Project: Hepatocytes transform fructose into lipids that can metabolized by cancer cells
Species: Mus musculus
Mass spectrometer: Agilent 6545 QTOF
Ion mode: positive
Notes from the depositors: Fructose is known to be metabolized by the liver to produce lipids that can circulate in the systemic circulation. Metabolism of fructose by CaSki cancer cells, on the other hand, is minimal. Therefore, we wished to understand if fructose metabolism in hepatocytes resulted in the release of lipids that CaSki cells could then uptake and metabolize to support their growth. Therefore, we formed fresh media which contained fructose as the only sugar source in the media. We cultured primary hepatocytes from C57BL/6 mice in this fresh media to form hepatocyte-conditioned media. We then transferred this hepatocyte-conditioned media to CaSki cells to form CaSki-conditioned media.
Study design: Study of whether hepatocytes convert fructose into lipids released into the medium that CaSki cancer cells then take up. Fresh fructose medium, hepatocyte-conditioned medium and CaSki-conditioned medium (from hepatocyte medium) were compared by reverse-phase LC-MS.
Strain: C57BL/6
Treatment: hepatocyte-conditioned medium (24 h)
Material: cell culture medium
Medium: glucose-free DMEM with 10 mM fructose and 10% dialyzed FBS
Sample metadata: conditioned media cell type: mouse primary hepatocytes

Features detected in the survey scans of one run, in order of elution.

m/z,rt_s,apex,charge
224.9,855,4.4e2,-
440.4,856,3.6e2,-
716.4,859,3.1e2,-
660.8,859,4.7e2,-
236.9,860,4.1e2,-
748.5,860,2.9e2,-
484.4,861,4.6e2,-
616.5,861,4.6e2,-
163.0,864,3.3e2,-
572.9,866,3.0e2,-
434.8,868,2.9e2,-
456.8,869,3.1e2,-
751.6,871,4.3e2,-
528.4,871,4.3e2,-
704.5,872,3.0e2,-
824.6,877,3.3e2,-
572.4,878,4.5e2,-
892.5,879,3.6e2,-
776.2,880,3.3e2,-
803.2,880,2.8e2,-
519.4,883,5.0e2,-
606.5,883,5.0e2,-
748.5,883,3.2e2,-
541.4,884,3.9e2,-
704.5,884,3.3e2,-
163.0,884,3.0e2,-
892.5,885,3.5e2,-
547.8,886,3.2e2,-
378.3,887,3.7e2,-
936.6,888,3.6e2,-
434.8,888,2.5e2,-
621.6,888,4.4e2,-
484.4,888,3.5e2,-
551.3,889,3.8e2,-
727.7,890,5.4e2,-
456.8,891,3.1e2,-
404.3,891,2.8e2,-
449.4,891,2.7e2,-
332.9,892,3.1e2,-
570.5,894,4.0e2,-
227.0,895,2.9e2,-
780.6,897,5.4e2,-
284.3,897,3.7e2,-
653.4,897,3.0e2,-
675.4,898,4.8e2,-
754.6,898,4.7e2,-
711.5,898,4.6e2,-
848.5,898,4.2e2,-
528.4,899,5.7e2,-
691.4,899,5.6e2,-
716.4,900,3.5e2,-
704.5,901,3.7e2,-
484.4,901,3.3e2,-
936.6,903,3.0e2,-
892.5,904,3.1e2,-
682.8,905,3.0e2,-
660.8,908,3.3e2,-
224.9,910,5.8e2,-
760.5,911,5.0e2,-
616.8,913,3.2e2,-
892.5,916,3.5e2,-
736.6,918,4.7e2,-
716.4,918,3.1e2,-
163.0,919,2.8e2,-
704.5,921,4.1e2,-
227.0,925,3.4e2,-
422.4,926,4.2e2,-
447.3,927,3.9e2,-
284.3,927,3.7e2,-
551.5,932,5.1e2,-
484.4,932,4.1e2,-
464.4,933,5.5e2,-
486.4,933,4.5e2,-
660.5,933,3.8e2,-
528.4,933,3.6e2,-
704.5,935,4.2e2,-
716.4,935,3.5e2,-
892.5,936,4.1e2,-
288.9,939,3.2e2,-
284.3,940,4.0e2,-
980.6,940,2.5e2,-
704.5,942,3.5e2,-
528.4,942,3.5e2,-
286.9,943,5.2e2,-
716.4,943,3.9e2,-
572.4,948,5.1e2,-
396.9,948,3.8e2,-
318.3,949,5.8e2,-
288.9,950,3.4e2,-
892.5,951,3.7e2,-
748.5,951,3.2e2,-
660.5,952,3.4e2,-
852.7,958,3.8e2,-
748.5,958,3.0e2,-
704.5,958,2.9e2,-
716.4,959,3.9e2,-
304.3,959,3.0e2,-
396.9,960,4.0e2,-
288.9,961,4.0e2,-
163.0,963,2.7e2,-
